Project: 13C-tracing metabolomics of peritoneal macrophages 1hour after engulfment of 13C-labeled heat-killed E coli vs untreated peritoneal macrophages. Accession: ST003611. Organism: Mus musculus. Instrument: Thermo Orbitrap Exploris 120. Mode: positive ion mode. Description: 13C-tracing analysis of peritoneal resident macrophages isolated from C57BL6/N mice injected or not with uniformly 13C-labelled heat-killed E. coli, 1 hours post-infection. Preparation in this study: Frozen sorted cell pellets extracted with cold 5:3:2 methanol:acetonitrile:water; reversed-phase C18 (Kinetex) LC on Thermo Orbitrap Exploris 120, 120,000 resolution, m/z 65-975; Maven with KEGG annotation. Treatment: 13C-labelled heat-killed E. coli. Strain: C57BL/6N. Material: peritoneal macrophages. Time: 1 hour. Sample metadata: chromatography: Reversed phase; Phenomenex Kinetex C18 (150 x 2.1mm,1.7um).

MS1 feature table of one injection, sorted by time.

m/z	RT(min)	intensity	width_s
92.504	3.90	1.5e5	4
185.023	3.90	1.3e5	4
119.517	3.90	1.1e5	2
289.927	3.90	1.1e5	5
156.994	3.90	9.9e4	4
175.012	3.91	1.5e5	1
200.991	3.91	9.4e4	7
296.146	3.91	9.2e4	2
69.495	3.91	8.3e4	2
169.006	3.91	9.6e4	2
249.593	3.91	9.5e4	4
119.957	3.91	8.8e4	6
296.965	3.91	8.7e4	2
214.004	3.91	7.9e4	7
133.927	3.91	6.3e4	9
132.035	3.92	2.6e5	3
89.003	3.92	1.2e5	4
125.536	3.92	8.7e4	3
113.518	3.92	1.6e5	4
78.500	3.92	1.6e5	2
233.470	3.92	1.3e5	2
496.340	3.92	1.2e5	4
174.999	3.92	1.2e5	2
113.519	3.92	1.1e5	2
341.924	3.92	7.2e4	2
163.491	3.92	1.4e5	3
336.803	3.92	7.8e4	4
252.973	3.92	7.4e4	6
95.044	3.93	3.1e5	2
94.547	3.93	1.5e5	5
78.500	3.93	1.1e5	2
346.009	3.94	4.2e5	13
93.004	3.94	9.5e4	4
290.913	3.94	7.2e4	4
98.016	3.94	2.4e5	3
102.553	3.94	1.0e5	2
190.967	3.94	7.7e4	10
316.891	3.94	7.1e4	4
131.035	3.95	2.0e5	1
97.992	3.95	9.3e4	13
130.159	3.95	9.2e4	3
363.790	3.95	6.7e4	6
133.974	3.95	1.3e5	1
120.026	3.95	1.2e5	5
174.957	3.95	1.1e5	6
78.999	3.95	9.8e4	5
123.049	3.95	9.6e4	3
102.509	3.96	9.0e4	3
255.939	3.96	8.4e4	4
104.071	3.96	8.0e4	3
187.958	3.96	7.8e4	7
234.957	3.96	3.2e5	24
131.035	3.96	1.5e5	3
138.495	3.96	1.4e5	11
288.893	3.96	1.2e5	2
199.000	3.96	8.1e4	2
318.908	3.96	6.0e4	4
78.500	3.97	6.8e4	2
126.987	3.97	8.5e4	5
133.975	3.97	1.4e5	3
114.517	3.97	9.8e4	4
72.937	3.98	8.1e4	6
185.023	3.98	7.8e4	4
304.892	3.98	4.4e5	19
98.016	3.98	1.9e5	4
154.994	3.98	1.0e5	6
306.892	3.98	7.4e4	9
92.504	3.98	7.2e4	5
156.976	3.99	1.6e5	16
128.904	3.99	5.9e4	5
302.896	3.99	8.6e4	4
82.022	4.00	1.4e5	2
113.519	4.00	7.2e4	4
152.995	4.01	7.7e5	5
167.013	4.01	6.4e5	13
69.994	4.01	6.5e4	3
77.999	4.01	1.1e6	1
176.013	4.01	2.3e5	4
294.863	4.01	1.6e5	18
247.468	4.01	7.4e4	3
74.060	4.01	7.3e4	5
173.956	4.01	7.0e4	5
190.004	4.01	8.8e4	18
117.026	4.01	7.9e4	4
68.993	4.02	8.8e5	4
147.971	4.02	3.2e5	12
197.993	4.02	1.6e5	14
184.961	4.02	1.5e5	15
67.996	4.02	8.0e4	6
170.469	4.02	6.3e4	3
172.956	4.02	1.2e6	1
182.990	4.02	8.1e4	2
146.973	4.02	7.2e4	5
109.516	4.02	6.5e4	12
78.500	4.02	6.2e4	3
176.972	4.03	1.3e6	5
77.999	4.03	1.3e6	1
184.986	4.03	9.7e5	2
296.860	4.03	7.2e4	9
69.495	4.03	7.2e4	3
